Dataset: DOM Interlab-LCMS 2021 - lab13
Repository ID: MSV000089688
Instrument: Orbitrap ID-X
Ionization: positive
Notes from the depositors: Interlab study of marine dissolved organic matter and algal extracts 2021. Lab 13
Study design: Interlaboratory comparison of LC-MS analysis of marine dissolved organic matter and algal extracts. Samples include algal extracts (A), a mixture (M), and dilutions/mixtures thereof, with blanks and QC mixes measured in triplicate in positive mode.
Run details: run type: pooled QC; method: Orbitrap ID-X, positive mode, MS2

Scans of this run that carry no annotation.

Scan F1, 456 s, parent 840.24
# top
469.80 470.80
# mid
173.54 452.77 487.83
# low
132.80 149.42 173.56 174.80 194.97 352.60 446.54 451.77 485.18

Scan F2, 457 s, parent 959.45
# top
173.54 572.97
# high
571.97
# mid
147.99 194.08 217.37 262.96 271.99 339.37 455.54 535.95 602.37 767.20 927.69

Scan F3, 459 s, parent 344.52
# top
344.52
# high
209.09 281.15
# mid
64.95 89.15 105.67 110.45 149.45 162.21 173.55 184.40 227.12 228.11 327.40

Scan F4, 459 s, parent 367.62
# top
327.40
# high
137.20
# mid
101.16 117.21 169.29 173.54 173.55 186.33 233.27 251.30
# low
87.24 153.22 274.00 322.52

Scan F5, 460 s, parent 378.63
# top
232.31 250.33
# high
173.54
# mid
71.16 73.10 87.13 89.15 129.15 173.55 337.44 338.44
# low
133.22 185.26 209.13

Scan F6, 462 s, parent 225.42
# top
118.10 225.35 225.42
# high
85.04 93.16 94.17 114.08 117.09 140.13 141.14 162.13 166.22 185.17
# mid
122.19

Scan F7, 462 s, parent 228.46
# top
120.09 228.46
# high
164.13
# mid
55.99 81.15 95.18 115.09 119.09 126.14 146.10 164.10 173.54 187.17 228.26

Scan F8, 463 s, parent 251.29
# top
59.11
# mid
57.09 57.61 90.95 94.24 101.93 138.59 138.80 147.68 160.35 173.54 204.82 251.30 251.45

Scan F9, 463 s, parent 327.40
# top
327.40
# high
99.08 233.27
# mid
65.25 82.99 88.02 95.14 97.22 152.21 153.22 173.55 175.17 251.30

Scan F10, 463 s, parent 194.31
# top
135.18 194.31
# mid
58.12 71.03 107.16 112.08 112.10 149.21
# low
54.63 71.01 95.36 130.15 135.18 173.54

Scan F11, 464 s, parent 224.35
# top
114.08 224.35
# high
93.16 132.11 142.10 155.14 160.13 165.22
# mid
58.12 73.01 79.13 91.14 121.18 183.17

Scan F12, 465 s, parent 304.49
# top
137.20
# high
113.17
# mid
133.23 138.20 168.30 173.54 209.09
# low
94.83 115.18 151.26 152.22 180.32 227.12 254.13

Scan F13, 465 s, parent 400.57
# top
137.20 246.36
# high
247.34
# mid
138.20 201.29 247.36 248.35 264.38
# low
89.15 169.23 187.26 202.29 219.32 229.31

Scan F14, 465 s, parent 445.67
# top
137.20 246.36
# high
247.34 264.39
# mid
138.20 173.54 201.29 247.36 400.57
# low
187.26 202.29 248.35 265.39 270.48

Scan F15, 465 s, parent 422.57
# top
422.58
# mid
149.17 173.54
# low
76.94 89.15 94.47 127.24 145.34 199.95 224.98 235.29 313.85 422.50 422.54

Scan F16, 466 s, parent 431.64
# top
137.20 246.36
# high
247.34
# mid
138.20 173.54 201.29 247.36 248.35 264.38 400.57
# low
89.15 173.55 219.32 427.10

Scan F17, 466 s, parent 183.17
# top
114.08 119.09
# high
132.11 142.12 155.14
# mid
57.00 59.99 73.01 91.04 142.10 160.13 173.54 183.17 183.37

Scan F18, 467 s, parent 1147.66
# top
173.54
# high
145.19 325.43
# mid
127.16 153.66 159.46 163.22 229.30 319.54 320.55 326.44 348.52 604.02
# low
128.51

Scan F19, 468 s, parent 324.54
# top
137.20
# mid
59.11 115.19 170.32 173.54 182.33 283.51
# low
72.41 101.16 135.25 138.20 153.28 188.35 306.51

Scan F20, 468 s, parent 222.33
# top
222.33
# high
58.12 91.14 119.17 135.18 173.54 178.30
# mid
112.08 118.16 130.11 140.10 153.15 158.13 163.20

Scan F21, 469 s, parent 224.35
# top
114.08 224.35
# high
93.16 132.11 142.10 160.13 165.22
# mid
57.00 58.12 79.13 91.14 121.18 155.14 183.17

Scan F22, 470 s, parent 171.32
# top
72.12 171.32
# high
89.16
# mid
55.11 70.13 83.17 130.22 130.29
# low
57.13 62.57 81.63 102.87 131.10 141.80

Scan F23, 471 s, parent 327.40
# top
327.40
# high
99.08 233.27
# mid
93.38 145.99 148.32 152.21 153.22 161.26 173.54 173.55 175.17 251.30 327.58

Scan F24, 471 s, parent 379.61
# top
232.31 250.33
# mid
71.16 173.54 173.55 233.31 251.34
# low
95.18 104.45 105.14 204.28 212.41 222.31 238.21

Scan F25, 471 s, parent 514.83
# top
215.34
# mid
89.15 216.35 259.41 303.48 479.76 480.76 497.79
# low
125.22 146.84 146.85 173.54 347.55 514.83

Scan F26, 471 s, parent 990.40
# top
828.19 829.19 990.40
# mid
110.16 173.55
# low
110.05 110.15 127.16 145.19 173.54 325.43 509.65 665.98 666.98

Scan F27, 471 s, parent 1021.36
# top
276.27 378.40
# high
173.54 379.40 576.77 577.78 696.93 697.94
# mid
277.27 288.28 289.29 534.72 535.73 860.15

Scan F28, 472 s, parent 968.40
# top
145.19 325.43
# high
127.16 163.22 319.54 320.55 326.44
# mid
97.12 109.14 128.17 146.20 289.38 321.55 327.44

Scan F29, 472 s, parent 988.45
# top
145.19 320.55
# high
127.16 146.20 163.22 319.54 321.55 325.44 326.44 327.44
# mid
97.12 147.20 173.54 328.45

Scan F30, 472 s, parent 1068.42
# top
535.73 536.73 697.94 698.95 861.16
# high
860.16
# mid
379.41 416.57 475.65 476.65 576.80 862.16 1023.38
# low
433.59

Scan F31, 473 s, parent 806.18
# top
145.19 319.54
# high
127.16 173.54 320.55 325.44
# mid
97.12 109.14 163.22 173.55 255.46 273.49 301.51 326.44

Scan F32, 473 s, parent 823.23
# top
319.54
# high
145.19 320.55 325.44
# mid
97.12 127.16 163.22 255.46 273.49 301.51 326.44
# low
274.50 289.38 453.79

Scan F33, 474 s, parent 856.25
# top
173.54 485.81 486.81
# high
467.78 469.80 503.84 504.84
# mid
141.16 173.30 173.54 187.33 189.35 233.38 468.78

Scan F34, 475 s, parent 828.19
# top
665.97 828.19
# high
666.98
# mid
149.66 173.53 173.54 173.97 179.16 203.74 254.89 255.73 353.51 402.42 591.15

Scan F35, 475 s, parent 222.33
# top
222.33
# high
58.12 91.14 112.08 119.17 135.18 178.30
# mid
59.13 118.16 130.11 140.10 163.20 173.54 222.40

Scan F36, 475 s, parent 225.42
# top
118.10 225.35
# high
94.17 114.08 117.09 162.13 166.22 225.42
# mid
85.04 93.16 100.07 100.21 141.14 144.10

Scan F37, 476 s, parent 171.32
# top
72.12 171.32
# high
89.16
# mid
55.11 70.13 83.17 130.29
# low
57.13 60.32 70.87 100.30 118.58 130.22 149.12

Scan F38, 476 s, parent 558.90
# top
215.34
# mid
89.15 133.22 173.54 216.35 259.41 303.48 347.55 523.83 524.84 541.86 558.90
# low
348.56 391.62

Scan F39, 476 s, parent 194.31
# top
135.18 194.31
# mid
58.12 71.01 71.03 107.16 112.08 112.10 149.21 173.54 173.55
# low
89.15 159.35 194.29

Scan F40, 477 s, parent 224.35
# top
114.08 224.35
# high
93.16 132.11 160.13 165.22
# mid
58.12 73.01 79.13 91.14 121.18 142.10 155.14 183.17

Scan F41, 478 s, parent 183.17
# top
114.08
# high
119.09
# mid
57.00 59.99 73.01 91.04 101.06 132.11 142.10 142.12 155.14 160.13 173.54 183.37

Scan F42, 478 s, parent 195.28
# top
195.28
# high
89.15 114.08 138.20
# mid
72.01 73.01 110.07 110.18 113.08 132.11 133.22 135.18 136.18 195.31

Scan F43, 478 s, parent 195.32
# top
114.08 138.20 195.28
# high
89.15 132.10 155.14 195.31
# mid
73.01 91.04 110.07 110.18 133.22 136.18 173.54

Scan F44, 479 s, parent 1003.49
# top
453.79 454.79
# high
616.00 617.00
# mid
173.54 173.55 407.74 408.74 435.76 471.81 472.82 649.03 811.24 987.45

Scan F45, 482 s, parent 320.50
# top
137.20
# high
279.37 279.49
# mid
97.16 121.22 167.26 173.55 184.32 219.27 280.37
# low
138.20 152.22 154.20 166.25

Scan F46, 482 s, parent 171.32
# top
72.12 171.32
# high
89.16
# mid
55.11 57.13 70.13 83.17 130.22 130.29 149.12
# low
70.85 74.17 75.71 156.16

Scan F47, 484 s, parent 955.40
# top
145.19 173.54 295.39 319.54 320.55 325.43
# high
97.12 127.16
# mid
115.15 241.31 273.49 296.40 326.44 360.61

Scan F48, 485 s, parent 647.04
# top
215.34
# high
173.54
# mid
89.15 133.22 173.55 216.35 259.41 303.48 347.55 611.97 612.98 630.00 647.04
# low
391.62

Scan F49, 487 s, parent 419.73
# top
149.17
# high
71.16 85.19
# mid
108.51 129.18 146.85 150.17 171.31 173.53 201.31 202.32 240.78 250.33 402.62

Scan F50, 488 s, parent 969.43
# top
129.18 173.54
# high
309.42 310.43 319.54
# mid
111.15 127.17 145.19 147.21 273.37 320.55 465.74 466.75 471.64

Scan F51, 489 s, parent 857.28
# top
469.80 470.80
# mid
146.85 173.53 173.54 173.55 173.55 296.20 444.36 488.83 506.97 665.04 698.01 764.93

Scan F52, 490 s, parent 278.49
# top
219.27
# high
166.25 201.25 278.49
# mid
149.17 151.21 170.10 214.13
# low
57.13 57.18 106.01 171.19 173.54 237.17

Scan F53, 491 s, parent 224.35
# top
118.10
# high
93.16 94.17 114.08 117.09 162.13 166.22
# mid
100.07 100.21 115.08 141.14 142.10 143.10 144.10

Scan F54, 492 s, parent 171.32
# top
72.12 89.16 171.32
# mid
55.11 70.13 83.17 130.29
# low
57.13 71.11 94.44 108.06 130.22 135.79 171.23

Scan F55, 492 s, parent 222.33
# top
222.33
# high
58.12 91.14 119.17 135.18 178.30
# mid
112.08 118.16 130.11 140.10 153.15 158.13 163.20 173.55

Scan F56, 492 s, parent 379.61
# top
232.31 250.33
# mid
71.16 173.55 232.29 233.31 251.34
# low
66.10 86.98 110.80 115.19 280.39 338.44 357.29

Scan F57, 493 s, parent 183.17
# top
114.08 119.09
# high
59.99 132.10 142.12 155.14
# mid
57.00 73.01 91.04 142.10 160.13 173.54 173.55 183.37

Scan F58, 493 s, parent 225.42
# top
118.10 225.35
# high
94.17 114.08 117.09 162.13 225.42
# mid
85.04 93.16 100.07 100.21 141.14 144.10 166.22

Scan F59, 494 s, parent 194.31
# top
135.18 194.31
# high
58.12
# mid
71.01 107.16 112.08 112.10 130.11 149.21 153.15 173.54 176.25
# low
71.03 153.21

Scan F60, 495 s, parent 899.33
# top
511.85 512.85
# mid
173.54 451.77 452.77 706.08 707.09
# low
217.37 318.71 405.72 415.66 434.75 529.88 530.88
